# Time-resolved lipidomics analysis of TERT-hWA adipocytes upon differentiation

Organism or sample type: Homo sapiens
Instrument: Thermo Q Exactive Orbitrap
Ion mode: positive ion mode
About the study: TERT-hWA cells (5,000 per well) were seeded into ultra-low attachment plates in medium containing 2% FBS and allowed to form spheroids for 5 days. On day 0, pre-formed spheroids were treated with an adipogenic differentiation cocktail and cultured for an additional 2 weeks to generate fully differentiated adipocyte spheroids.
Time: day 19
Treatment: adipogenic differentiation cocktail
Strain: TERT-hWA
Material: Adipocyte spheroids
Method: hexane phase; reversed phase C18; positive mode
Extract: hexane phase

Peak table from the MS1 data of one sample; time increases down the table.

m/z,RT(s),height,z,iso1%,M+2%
481.2548,334,3.3e4,-,-,-
274.1649,334,3.1e4,-,-,-
406.7847,334,3.0e4,-,-,-
483.3775,337,3.5e4,-,-,-
546.3429,340,1.3e5,-,-,-
391.3186,340,4.2e4,-,-,-
319.2845,340,3.3e4,-,-,-
444.4049,342,2.9e5,-,-,-
358.2509,342,2.7e5,1,24,-
430.3896,342,2.2e5,-,-,-
371.3404,342,1.6e5,-,-,-
420.3687,342,9.4e4,-,-,-
426.8422,342,7.7e4,-,-,-
292.8636,342,5.0e4,-,-,-
334.8372,342,5.0e4,-,-,-
505.3905,342,4.3e4,-,-,-
576.8450,342,3.6e4,-,-,-
310.9131,342,3.1e4,-,-,-
262.2532,342,2.8e4,-,-,-
474.3788,342,2.6e4,-,-,-
646.4600,342,2.5e4,-,-,-
562.3663,345,2.9e5,1,34,-
472.4365,345,2.7e5,-,-,-
550.3899,345,2.2e5,-,-,-
458.4209,345,1.8e5,-,-,-
301.2374,345,1.3e5,-,-,-
434.3243,345,1.2e5,-,-,-
851.5934,345,1.2e5,-,-,-
425.3055,345,1.0e5,-,-,-
436.8711,345,7.2e4,-,-,-
562.8186,345,6.0e4,-,-,-
291.8717,345,3.8e4,-,-,-
422.2905,345,3.8e4,-,-,-
350.8223,345,3.1e4,-,-,-
362.2175,345,2.9e4,-,-,-
480.1580,345,2.7e4,-,-,-
491.3739,345,2.6e4,-,-,-
470.3641,348,1.0e5,-,-,-
442.3314,348,1.0e5,-,-,-
483.2914,348,4.1e4,-,-,-
324.2373,348,4.0e4,-,-,-
523.3146,348,3.2e4,-,-,-
460.7834,348,3.0e4,-,-,-
354.3369,348,3.0e4,-,-,-
253.2162,348,2.9e4,-,-,-
376.3423,350,3.3e4,-,-,-
567.3217,353,1.4e5,1,36,-
290.8668,353,1.0e5,-,-,-
1131.6179,353,5.2e4,-,-,-
427.2826,353,4.7e4,-,-,-
298.3107,353,4.6e4,-,-,-
1103.6222,353,4.5e4,-,-,-
1110.6855,353,3.7e4,-,-,-
541.4509,353,3.2e4,-,-,-
338.2539,353,2.8e4,-,-,-
436.3673,353,2.8e4,-,-,-
552.7886,353,2.6e4,-,-,-
521.1184,356,3.6e4,-,-,-
340.7936,356,2.7e4,-,-,-
478.1785,359,1.9e5,1,43,28
405.3003,359,6.4e4,-,-,-
478.4104,359,5.8e4,-,-,-
583.2957,359,4.4e4,-,-,-
371.1015,359,3.6e4,-,-,-
955.5706,361,1.0e5,1,47,-
518.3765,361,1.0e5,-,-,-
504.3916,361,2.6e4,-,-,-
336.2384,361,2.2e4,-,-,-
295.9569,361,2.1e4,-,-,-
532.3922,364,1.2e5,1,34,-
294.2278,364,3.0e4,-,-,-
284.2223,364,2.6e4,-,-,-
497.2588,366,2.8e5,1,33,-
560.4234,366,2.6e5,1,40,-
519.3603,366,1.8e5,1,37,-
730.2458,366,1.7e5,1,66,-
490.3453,366,1.4e5,1,31,-
546.4078,366,1.3e5,1,35,-
522.3117,366,8.7e4,-,-,-
364.3576,366,6.2e4,-,-,-
962.6352,369,1.6e5,1,66,20
967.5914,369,1.1e5,1,68,-
990.6674,369,8.1e4,1,61,-
332.8402,369,4.8e4,-,-,-
390.7990,369,2.8e4,-,-,-
742.7623,369,2.4e4,-,-,-
432.2809,369,2.4e4,-,-,-
983.5657,372,2.5e5,1,59,29
476.3526,375,1.8e5,-,-,-
831.5752,375,3.8e4,-,-,-
482.3246,375,3.7e4,-,-,-
407.3342,375,3.0e4,-,-,-
346.0097,375,2.6e4,-,-,-
364.3062,375,2.5e4,-,-,-
421.3216,377,7.2e4,-,-,-
404.8218,377,3.0e4,-,-,-
536.4526,377,2.6e4,-,-,-
578.4215,380,6.0e4,-,-,-
579.4255,380,3.9e4,-,-,-
661.4659,383,7.7e4,1,38,-
656.5098,383,5.4e4,-,-,-
684.5406,383,4.2e4,-,-,-
557.4458,383,2.6e4,-,-,-
368.4254,385,1.9e5,1,30,-
269.1748,385,2.5e4,-,-,-
324.2749,385,2.5e4,-,-,-
399.3473,388,4.0e4,-,-,-
470.3637,391,2.9e5,-,-,-
590.4337,391,2.6e5,-,-,-
425.3055,391,2.3e5,1,30,-
541.2851,391,2.3e5,-,-,-
576.4185,391,2.1e5,-,-,-
534.3717,391,1.4e5,-,-,-
377.3266,391,3.6e4,-,-,-
375.0667,391,3.1e4,-,-,-
335.2214,391,2.8e4,-,-,-
326.3420,393,1.5e5,1,23,-
402.8249,393,6.2e4,-,-,-
377.3027,393,4.2e4,-,-,-
431.3163,393,4.1e4,-,-,-
392.7958,393,2.8e4,-,-,-
268.1547,393,2.6e4,-,-,-
265.1803,393,2.5e4,-,-,-
550.3488,396,9.7e4,-,-,-
442.3897,396,5.4e4,-,-,-
476.3737,396,3.7e4,-,-,-
552.4839,396,3.6e4,-,-,-
453.2994,396,3.1e4,-,-,-
404.3316,399,1.4e5,1,44,-
422.3428,399,5.3e4,-,-,-
535.3992,399,3.1e4,-,-,-
642.2114,401,1.5e5,-,-,-
285.2428,401,2.2e4,-,-,-
280.0970,404,2.6e4,-,-,-
508.4577,407,5.2e4,-,-,-
373.0698,407,3.6e4,-,-,-
339.3455,407,3.3e4,-,-,-
317.8858,407,2.4e4,-,-,-
374.0634,409,2.2e5,-,-,-
493.3507,409,1.1e5,1,31,-
572.4531,409,8.5e4,-,-,-
577.4080,409,7.5e4,-,-,-
600.4868,409,7.1e4,-,-,-
630.8059,409,3.3e4,-,-,-
371.3999,409,2.9e4,-,-,-
324.2749,409,2.6e4,-,-,-
496.3406,409,2.4e4,-,-,-
319.2845,409,2.4e4,-,-,-
352.2484,409,2.3e4,-,-,-
516.4267,412,1.4e5,1,30,-
618.4521,412,6.8e4,-,-,-
380.2799,412,3.4e4,-,-,-
698.7921,412,2.4e4,-,-,-
256.8507,412,2.3e4,-,-,-
488.3953,415,1.5e5,1,26,88
513.3226,415,5.6e4,-,-,-
464.4309,415,5.5e4,-,-,-
509.3254,415,4.3e4,-,-,-
580.2285,420,1.1e5,1,45,28
640.1956,420,1.0e5,-,-,-
483.2886,420,3.6e4,-,-,-
804.2645,423,1.2e5,-,-,-
445.3319,423,1.0e5,1,31,-
467.3140,423,9.1e4,-,-,-
470.8125,423,5.7e4,-,-,-
271.2270,423,2.8e4,-,-,-
699.7973,423,2.6e4,-,-,-
322.2953,423,2.3e4,-,-,-
340.3576,425,5.9e4,-,-,-
1187.6812,425,5.6e4,-,-,-
448.4005,425,4.8e4,-,-,-
1159.6860,428,1.5e5,1,69,-
687.4155,428,1.4e5,-,-,-
1138.7566,428,1.1e5,1,84,-
420.4053,428,7.5e4,-,-,-
1143.7113,428,6.9e4,-,-,-
371.1014,428,4.5e4,-,-,-
391.3188,428,3.2e4,-,-,-
368.2648,428,2.7e4,-,-,-
460.7833,428,2.5e4,-,-,-
432.3266,431,2.5e5,-,-,-
368.8832,431,1.0e5,-,-,-
564.3674,431,7.5e4,-,-,-
286.2743,431,3.4e4,-,-,-
285.2426,431,2.6e4,-,-,-
901.6522,433,4.9e4,1,84,-
291.8718,433,3.5e4,-,-,-
304.2121,433,3.0e4,-,-,-
859.6063,436,1.7e5,1,62,26
447.3218,436,1.0e5,-,-,-
492.3757,436,9.0e4,-,-,-
416.8131,436,5.1e4,-,-,-
393.2874,436,4.7e4,-,-,-
447.3891,436,4.4e4,-,-,-
615.4878,436,3.5e4,-,-,-
283.1505,436,3.5e4,-,-,-
251.1640,436,3.0e4,-,-,-
557.4455,436,2.8e4,-,-,-
628.1953,436,2.5e4,-,-,-
534.4523,439,2.9e5,1,38,-
